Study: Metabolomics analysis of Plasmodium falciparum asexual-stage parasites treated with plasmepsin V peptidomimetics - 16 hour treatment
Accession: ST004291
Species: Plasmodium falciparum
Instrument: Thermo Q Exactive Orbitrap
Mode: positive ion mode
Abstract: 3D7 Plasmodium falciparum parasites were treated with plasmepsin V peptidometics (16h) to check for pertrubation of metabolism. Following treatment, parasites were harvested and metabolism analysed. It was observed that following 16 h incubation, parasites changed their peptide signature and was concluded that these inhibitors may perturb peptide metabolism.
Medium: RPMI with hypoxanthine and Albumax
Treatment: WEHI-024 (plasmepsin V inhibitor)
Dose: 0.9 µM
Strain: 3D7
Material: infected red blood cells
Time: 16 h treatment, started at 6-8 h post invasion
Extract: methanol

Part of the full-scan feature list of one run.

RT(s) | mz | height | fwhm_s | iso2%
595 | 159.027 | 7.8e6 | 15 | -
600 | 239.065 | 3.6e5 | 6 | -
604 | 171.113 | 3.9e5 | 363 | -
605 | 616.175 | 3.2e6 | 129 | -
608 | 144.102 | 6.3e5 | 14 | -
609 | 617.178 | 1.4e6 | 128 | -
613 | 130.050 | 3.7e6 | 16 | -
615 | 239.146 | 3.8e5 | 6 | -
619 | 272.106 | 7.3e5 | 14 | -
619 | 86.096 | 6.3e5 | 13 | -
620 | 204.123 | 2.6e7 | 14 | 1
620 | 132.102 | 7.4e6 | 14 | -
620 | 154.084 | 8.3e5 | 7 | -
620 | 618.181 | 3.3e5 | 70 | -
621 | 349.264 | 3.4e5 | 6 | -
623 | 370.200 | 2.6e6 | 17 | -
623 | 239.065 | 7.4e5 | 8 | -
623 | 239.152 | 7.3e5 | 5 | -
623 | 276.101 | 5.7e5 | 13 | -
623 | 681.515 | 3.6e5 | 13 | -
625 | 239.207 | 3.6e5 | 8 | -
626 | 239.146 | 8.2e5 | 6 | -
626 | 284.073 | 4.6e5 | 19 | -
627 | 239.058 | 8.8e5 | 6 | -
627 | 292.132 | 3.9e5 | 15 | -
627 | 302.114 | 3.1e5 | 6 | -
629 | 284.163 | 1.7e6 | 19 | -
629 | 389.033 | 4.6e5 | 26 | -
629 | 152.037 | 3.3e5 | 10 | -
629 | 239.105 | 2.7e8 | 18 | 4
629 | 261.087 | 3.9e7 | 19 | -
629 | 477.204 | 3.7e7 | 12 | 10
629 | 715.302 | 5.5e5 | 9 | -
630 | 499.186 | 1.6e7 | 13 | 11
630 | 737.284 | 6.2e6 | 11 | 18
630 | 263.082 | 1.7e6 | 19 | -
630 | 521.168 | 1.2e6 | 12 | 15
630 | 323.062 | 1.1e6 | 19 | -
630 | 543.150 | 1.0e6 | 11 | -
630 | 975.382 | 8.6e5 | 10 | 29
630 | 759.265 | 6.1e5 | 11 | -
630 | 737.785 | 5.9e5 | 9 | -
630 | 472.175 | 5.8e5 | 19 | -
630 | 803.230 | 4.0e5 | 7 | -
630 | 781.247 | 3.4e5 | 10 | -
631 | 283.069 | 3.6e6 | 20 | -
631 | 450.193 | 1.7e6 | 17 | -
631 | 618.234 | 8.1e5 | 10 | -
631 | 239.072 | 8.1e5 | 20 | -
631 | 239.202 | 6.0e5 | 8 | -
631 | 277.062 | 4.5e5 | 8 | -
631 | 342.169 | 3.1e5 | 6 | -
632 | 262.091 | 3.5e6 | 19 | -
632 | 242.105 | 1.1e6 | 17 | -
632 | 99.092 | 7.3e5 | 15 | -
634 | 239.001 | 3.0e5 | 4 | -
635 | 239.145 | 1.2e6 | 6 | -
635 | 239.058 | 1.1e6 | 4 | -
638 | 234.077 | 2.4e6 | 57 | -
640 | 248.149 | 4.0e5 | 14 | -
640 | 162.076 | 3.0e5 | 12 | -
641 | 86.096 | 5.8e5 | 6 | -
645 | 118.086 | 1.9e7 | 14 | -
645 | 154.084 | 5.4e5 | 15 | -
646 | 132.102 | 9.9e6 | 14 | -
646 | 86.096 | 1.0e6 | 6 | -
649 | 86.096 | 1.0e6 | 5 | -
649 | 133.105 | 7.0e5 | 15 | -
649 | 276.101 | 3.7e5 | 18 | -
654 | 86.096 | 6.5e5 | 6 | -
660 | 340.881 | 3.3e5 | 80 | -
666 | 296.918 | 3.5e5 | 84 | -
669 | 150.058 | 6.9e6 | 14 | 5
669 | 188.128 | 1.7e6 | 14 | -
669 | 133.032 | 8.4e5 | 14 | -
670 | 318.899 | 3.0e5 | 80 | -
675 | 205.097 | 1.5e6 | 17 | -
678 | 188.070 | 4.7e5 | 16 | -
678 | 274.910 | 3.5e5 | 83 | -
682 | 187.108 | 6.9e5 | 18 | -
687 | 206.102 | 6.6e5 | 19 | -
687 | 205.118 | 4.1e5 | 14 | -
692 | 234.917 | 5.8e5 | 90 | -
692 | 217.118 | 4.9e5 | 20 | -
692 | 246.090 | 3.7e5 | 14 | -
693 | 154.134 | 3.4e5 | 15 | -
695 | 168.946 | 4.6e5 | 107 | -
696 | 198.124 | 6.9e6 | 17 | 1
700 | 191.102 | 3.4e5 | 15 | -
702 | 239.106 | 4.9e5 | 4 | -
706 | 160.097 | 3.6e5 | 19 | -
706 | 189.123 | 3.1e5 | 16 | -
707 | 244.079 | 1.5e6 | 40 | -
707 | 186.076 | 3.0e5 | 36 | -
712 | 204.086 | 1.1e6 | 40 | -
713 | 130.086 | 1.8e6 | 15 | -
721 | 176.128 | 3.9e5 | 33 | -
723 | 213.098 | 1.8e6 | 249 | -
723 | 203.139 | 1.4e6 | 15 | -
723 | 222.097 | 5.0e5 | 36 | -
724 | 140.068 | 4.4e5 | 9 | -
727 | 118.086 | 4.4e6 | 16 | -
728 | 172.133 | 1.2e6 | 17 | -
736 | 278.116 | 1.3e6 | 18 | 5
737 | 274.092 | 6.8e5 | 18 | -
737 | 194.117 | 6.5e5 | 131 | -
737 | 314.084 | 4.2e5 | 19 | -
737 | 327.158 | 3.9e5 | 15 | -
737 | 116.079 | 3.0e5 | 14 | -
737 | 138.052 | 2.9e5 | 15 | -
739 | 116.070 | 3.3e7 | 14 | -
742 | 229.154 | 1.0e6 | 16 | -
743 | 143.081 | 3.8e5 | 13 | -
746 | 262.128 | 2.7e6 | 15 | 2
747 | 344.090 | 1.7e6 | 14 | 5
755 | 255.100 | 1.1e6 | 16 | -
759 | 160.133 | 4.1e6 | 16 | 1
761 | 162.112 | 7.3e6 | 15 | 1
761 | 146.117 | 5.5e6 | 14 | -
762 | 175.057 | 2.9e5 | 15 | -
763 | 248.027 | 3.0e5 | 18 | -
765 | 182.081 | 6.7e6 | 17 | 1
765 | 165.054 | 6.6e5 | 17 | -
765 | 136.076 | 3.0e5 | 15 | -
767 | 204.063 | 1.5e6 | 18 | -
767 | 226.045 | 4.6e5 | 15 | -
767 | 163.060 | 4.5e5 | 17 | -
768 | 220.037 | 4.1e5 | 15 | 7
770 | 144.102 | 3.9e5 | 16 | -
784 | 314.084 | 4.2e5 | 15 | -
785 | 166.053 | 1.0e6 | 15 | 6
785 | 384.149 | 9.1e5 | 14 | 3
785 | 274.092 | 3.8e5 | 15 | -
786 | 406.131 | 1.6e6 | 15 | -
790 | 422.105 | 8.0e5 | 16 | -
796 | 203.052 | 7.8e5 | 31 | -
802 | 277.089 | 5.0e5 | 15 | -
802 | 370.051 | 4.0e5 | 12 | -
803 | 219.026 | 1.1e6 | 15 | 7
803 | 293.063 | 1.0e6 | 11 | 7
803 | 149.023 | 8.0e5 | 146 | -
803 | 198.097 | 6.7e5 | 11 | -
803 | 180.086 | 5.8e5 | 11 | -
803 | 272.134 | 3.8e5 | 14 | -
803 | 167.034 | 2.9e5 | 21 | -
805 | 559.157 | 4.7e5 | 12 | 10
807 | 348.069 | 4.7e6 | 14 | 2
808 | 250.051 | 1.2e6 | 26 | 10
808 | 198.123 | 6.0e5 | 14 | -
808 | 320.090 | 4.5e5 | 15 | -
808 | 358.046 | 3.2e5 | 14 | -
812 | 212.095 | 2.2e7 | 250 | -
812 | 332.561 | 4.9e6 | 14 | -
812 | 686.096 | 9.0e5 | 14 | 7
814 | 664.115 | 5.9e6 | 14 | 6
814 | 542.068 | 9.9e5 | 15 | -
814 | 702.070 | 5.0e5 | 13 | 15
818 | 387.146 | 1.5e6 | 14 | -
818 | 214.091 | 1.1e6 | 56 | -
818 | 214.118 | 1.1e6 | 13 | -
819 | 221.042 | 8.3e6 | 14 | 7
819 | 228.144 | 4.9e5 | 15 | -
823 | 205.068 | 5.8e6 | 17 | -
823 | 191.102 | 7.9e5 | 14 | -
827 | 183.086 | 1.1e7 | 17 | 1
827 | 200.113 | 3.5e6 | 17 | 2
827 | 165.076 | 2.9e6 | 17 | -
827 | 147.065 | 1.3e6 | 18 | -
827 | 263.073 | 3.7e5 | 26 | -
828 | 258.109 | 6.4e6 | 16 | 2
828 | 129.054 | 6.6e5 | 17 | -
830 | 230.113 | 6.1e5 | 17 | -
832 | 174.087 | 3.5e5 | 20 | -
835 | 375.223 | 4.6e5 | 13 | -
836 | 223.081 | 7.4e5 | 17 | -
840 | 258.120 | 9.0e5 | 8 | -
840 | 412.137 | 4.3e5 | 10 | -
841 | 251.123 | 3.6e5 | 12 | -
842 | 198.097 | 1.9e6 | 18 | -
842 | 166.050 | 3.0e5 | 49 | -
843 | 132.066 | 2.3e7 | 13 | 1
844 | 279.047 | 1.7e6 | 15 | -
844 | 86.060 | 4.0e5 | 14 | -
845 | 132.039 | 3.3e5 | 5 | -
846 | 90.055 | 2.1e6 | 6 | -
847 | 308.090 | 3.4e7 | 18 | 4
847 | 330.072 | 3.9e5 | 15 | -
848 | 170.021 | 3.6e5 | 14 | -
849 | 132.113 | 4.2e5 | 7 | -
850 | 346.046 | 6.6e6 | 13 | 12
850 | 132.094 | 2.6e6 | 11 | -
850 | 132.036 | 1.0e6 | 9 | -
850 | 384.002 | 9.0e5 | 16 | 18
850 | 341.763 | 4.3e5 | 39 | -
850 | 691.084 | 4.2e5 | 10 | -
850 | 422.105 | 3.3e5 | 14 | -
850 | 653.129 | 3.2e5 | 10 | -
851 | 331.254 | 4.6e5 | 35 | -
851 | 219.026 | 2.5e6 | 19 | 8
851 | 132.101 | 5.2e5 | 9 | -
851 | 132.054 | 5.0e5 | 7 | -
852 | 263.146 | 2.8e6 | 10 | -
852 | 421.958 | 9.1e5 | 16 | -
852 | 276.727 | 6.2e5 | 30 | -
852 | 453.844 | 5.2e5 | 18 | -
852 | 729.040 | 4.9e5 | 12 | -
853 | 132.076 | 3.5e8 | 15 | -
853 | 133.074 | 3.6e6 | 15 | -
853 | 343.165 | 4.4e5 | 13 | -
854 | 90.055 | 4.1e6 | 13 | -
854 | 358.244 | 4.0e5 | 15 | -
854 | 114.066 | 3.7e5 | 16 | -
854 | 87.079 | 3.3e5 | 8 | -
856 | 194.032 | 1.1e6 | 20 | -
856 | 110.071 | 3.3e5 | 26 | -
857 | 157.080 | 9.2e5 | 28 | -
858 | 120.065 | 2.2e6 | 17 | -
858 | 170.032 | 3.1e5 | 10 | -
859 | 252.107 | 1.2e6 | 17 | -
859 | 132.063 | 8.5e5 | 4 | -
860 | 156.077 | 1.4e7 | 28 | -
860 | 129.066 | 1.4e6 | 14 | -
862 | 184.073 | 4.0e7 | 15 | 1
862 | 222.029 | 2.2e6 | 16 | 8
869 | 94.929 | 3.3e5 | 18 | -
874 | 230.095 | 3.4e6 | 15 | -
874 | 214.083 | 5.6e5 | 10 | -
875 | 148.060 | 3.0e7 | 15 | 1
875 | 186.016 | 1.8e6 | 14 | 8
875 | 268.051 | 1.5e6 | 15 | 10
875 | 223.972 | 7.5e5 | 16 | -
875 | 102.055 | 5.1e5 | 16 | -
875 | 446.936 | 4.5e5 | 12 | 32
877 | 261.928 | 5.0e5 | 19 | -
879 | 250.051 | 2.4e6 | 128 | 11
879 | 146.092 | 4.7e5 | 14 | -
881 | 147.052 | 4.0e5 | 6 | -
882 | 147.125 | 3.0e5 | 9 | -
885 | 186.036 | 3.3e5 | 17 | -
886 | 148.073 | 1.1e6 | 17 | -
887 | 222.988 | 5.5e5 | 15 | -
887 | 147.076 | 1.4e8 | 17 | 1
887 | 130.050 | 3.9e7 | 17 | 1
887 | 187.030 | 4.2e5 | 19 | -
888 | 185.032 | 5.1e6 | 18 | -
889 | 147.121 | 3.6e5 | 16 | -
889 | 130.060 | 3.6e5 | 16 | -
890 | 147.088 | 1.2e6 | 15 | -
890 | 147.067 | 8.7e5 | 15 | -
890 | 147.060 | 6.0e5 | 13 | -
890 | 101.071 | 5.3e5 | 17 | -
898 | 134.045 | 1.0e6 | 13 | -
900 | 118.086 | 3.1e5 | 32 | -
901 | 104.070 | 1.2e6 | 14 | -
908 | 133.061 | 3.0e6 | 16 | -
908 | 208.972 | 3.0e5 | 15 | -
909 | 245.113 | 7.1e5 | 15 | -
911 | 171.016 | 2.1e6 | 18 | 7
930 | 231.097 | 1.9e6 | 15 | 2
935 | 159.076 | 6.8e5 | 13 | -
935 | 214.059 | 4.3e5 | 14 | 10
936 | 176.103 | 2.6e6 | 14 | -
936 | 376.787 | 3.7e5 | 69 | -
937 | 232.841 | 3.5e5 | 63 | -
939 | 106.050 | 5.7e5 | 16 | -
939 | 638.700 | 3.0e5 | 73 | 57
940 | 314.787 | 3.9e5 | 69 | -
943 | 276.831 | 4.2e5 | 58 | -
944 | 485.199 | 4.9e5 | 15 | 4
949 | 176.875 | 3.3e6 | 69 | -
949 | 178.873 | 7.1e5 | 63 | -
949 | 491.299 | 5.0e5 | 91 | -
950 | 94.929 | 1.1e6 | 96 | -
950 | 359.237 | 7.6e5 | 86 | -
962 | 174.896 | 1.0e6 | 14 | -
962 | 212.852 | 7.6e5 | 17 | -
962 | 250.807 | 3.8e5 | 30 | -
963 | 122.081 | 4.7e5 | 21 | -
1021 | 219.026 | 2.8e6 | 16 | 6
1022 | 198.097 | 7.6e5 | 9 | -
1040 | 340.080 | 2.9e5 | 13 | -
1043 | 242.642 | 8.9e5 | 19 | -
1043 | 307.083 | 8.3e5 | 15 | -
1045 | 613.158 | 1.4e6 | 13 | 14
1045 | 651.113 | 5.9e5 | 13 | 20
1112 | 308.091 | 1.3e6 | 26 | -
1115 | 356.075 | 1.2e6 | 14 | -
1128 | 206.152 | 7.5e5 | 25 | -
1186 | 131.118 | 1.8e6 | 26 | -
1234 | 369.249 | 4.3e5 | 17 | -
1238 | 357.249 | 2.0e6 | 15 | 3
1239 | 104.107 | 2.2e6 | 21 | -
1239 | 179.128 | 1.1e6 | 14 | -
1278 | 189.160 | 1.7e6 | 13 | 1
1292 | 246.181 | 1.3e6 | 12 | 1
1322 | 133.097 | 2.4e6 | 15 | 1
1322 | 116.070 | 8.1e5 | 15 | -
1325 | 257.932 | 3.3e5 | 12 | -
1359 | 147.113 | 1.1e6 | 14 | 1
1443 | 175.119 | 5.4e6 | 25 | -
1656 | 214.090 | 3.1e5 | 25 | -
1660 | 149.023 | 9.8e5 | 27 | -
1662 | 349.264 | 5.2e5 | 27 | -
1664 | 279.158 | 2.2e6 | 30 | -
1664 | 217.180 | 4.8e5 | 25 | -
1664 | 223.096 | 3.9e5 | 26 | -
1665 | 209.164 | 7.2e5 | 41 | -
1665 | 158.154 | 5.6e5 | 28 | -
1665 | 234.077 | 4.8e5 | 22 | -
1666 | 192.138 | 2.0e6 | 22 | -
1666 | 276.195 | 9.1e5 | 29 | -
1666 | 329.005 | 8.3e5 | 28 | -
1666 | 498.401 | 7.6e5 | 39 | -
1666 | 199.169 | 7.2e5 | 26 | -
1666 | 230.247 | 5.6e5 | 16 | -
1666 | 462.348 | 5.0e5 | 18 | -
1666 | 362.788 | 4.5e5 | 6 | -
1666 | 194.117 | 4.3e5 | 27 | -
1667 | 235.136 | 3.7e5 | 26 | -
1667 | 226.180 | 3.3e5 | 16 | -
1668 | 327.008 | 8.9e5 | 16 | -
1668 | 497.336 | 7.5e5 | 16 | -
1668 | 173.081 | 3.2e5 | 17 | -
1668 | 383.216 | 3.1e5 | 17 | -
1669 | 304.248 | 4.7e5 | 17 | -
1669 | 193.142 | 3.1e5 | 21 | -
1670 | 340.191 | 4.0e5 | 6 | -
1671 | 227.151 | 4.1e5 | 9 | -
1672 | 393.311 | 8.5e5 | 23 | -
1672 | 231.185 | 6.8e5 | 21 | -
1672 | 340.203 | 4.1e5 | 12 | -
1672 | 215.175 | 3.6e5 | 5 | -
1672 | 400.243 | 3.2e5 | 5 | -
1672 | 217.107 | 4.9e6 | 33 | -
1672 | 234.133 | 3.0e6 | 34 | -
1672 | 114.091 | 6.3e5 | 25 | -
1674 | 619.478 | 3.3e5 | 9 | -
1675 | 218.110 | 6.7e5 | 23 | -
1675 | 310.242 | 3.3e5 | 21 | -
1678 | 455.349 | 6.9e6 | 38 | -
1678 | 113.334 | 5.1e5 | 36 | -
1679 | 227.175 | 5.6e7 | 43 | 1
1679 | 249.205 | 7.3e5 | 30 | -
1679 | 249.157 | 7.1e5 | 30 | -
1679 | 272.233 | 6.6e5 | 31 | -
1679 | 477.330 | 4.9e5 | 34 | -
1679 | 266.232 | 3.9e5 | 5 | -
1680 | 452.358 | 3.6e5 | 5 | -
1681 | 239.089 | 3.7e5 | 7 | -
1682 | 343.305 | 7.2e5 | 13 | -
1683 | 404.232 | 4.0e5 | 9 | -
1684 | 453.343 | 1.6e8 | 38 | -
1684 | 470.369 | 3.6e7 | 37 | -
1684 | 475.324 | 9.5e6 | 32 | -
1684 | 696.536 | 9.1e6 | 27 | -
1684 | 681.515 | 6.1e6 | 30 | -
1684 | 702.494 | 4.3e6 | 24 | -
1684 | 362.240 | 1.2e6 | 26 | -
1684 | 456.351 | 9.3e5 | 36 | -
1684 | 340.327 | 6.9e5 | 8 | -
1684 | 679.630 | 4.7e5 | 13 | -
1684 | 724.567 | 6.2e5 | 22 | -
1684 | 356.279 | 3.8e5 | 48 | -
1685 | 351.250 | 1.3e7 | 28 | -
1685 | 276.727 | 2.0e6 | 46 | -
1685 | 340.302 | 1.3e6 | 30 | -
1685 | 362.788 | 6.1e5 | 12 | -
1685 | 464.836 | 5.4e5 | 10 | -
1685 | 348.256 | 3.4e5 | 8 | -
1686 | 701.492 | 9.9e6 | 25 | -
1686 | 472.376 | 1.6e6 | 36 | -
1686 | 698.543 | 1.2e6 | 23 | -
1686 | 703.497 | 1.1e6 | 24 | -
1687 | 340.224 | 8.5e5 | 39 | -
1688 | 277.229 | 8.3e5 | 31 | -
1688 | 331.755 | 7.8e5 | 8 | -
1689 | 340.259 | 1.9e8 | 38 | -
1689 | 679.509 | 6.0e7 | 31 | -
1689 | 454.346 | 4.4e7 | 38 | -
1689 | 453.276 | 1.1e6 | 36 | -
1689 | 227.677 | 9.6e5 | 37 | -
1689 | 464.333 | 9.6e5 | 25 | -
1689 | 85.064 | 5.2e5 | 36 | -
1690 | 453.844 | 3.7e6 | 33 | -
1691 | 100.112 | 5.1e5 | 38 | -
1691 | 453.237 | 4.6e5 | 26 | -
1691 | 679.388 | 4.2e5 | 18 | -
1691 | 415.221 | 3.2e5 | 10 | -
1692 | 453.258 | 5.7e5 | 14 | -
1692 | 566.426 | 5.4e5 | 11 | -
1693 | 682.517 | 1.1e6 | 26 | -
1694 | 340.314 | 6.0e5 | 28 | -
1695 | 331.253 | 1.3e6 | 47 | -
1695 | 268.104 | 6.6e5 | 46 | -
1695 | 342.265 | 5.0e5 | 5 | -
1695 | 462.851 | 3.8e5 | 5 | -
1695 | 362.742 | 6.2e5 | 8 | -
1695 | 461.855 | 3.9e5 | 15 | -
1697 | 340.190 | 5.9e5 | 26 | -
1698 | 277.730 | 3.2e5 | 6 | -
1699 | 340.338 | 5.0e5 | 5 | -
1699 | 453.467 | 2.9e5 | 8 | -
1700 | 453.409 | 5.4e5 | 7 | -
1704 | 340.174 | 3.2e5 | 3 | -
1709 | 231.124 | 5.0e5 | 20 | -
1710 | 215.129 | 6.3e5 | 21 | -
1713 | 122.060 | 4.0e5 | 18 | -
1776 | 151.032 | 1.8e6 | 25 | -
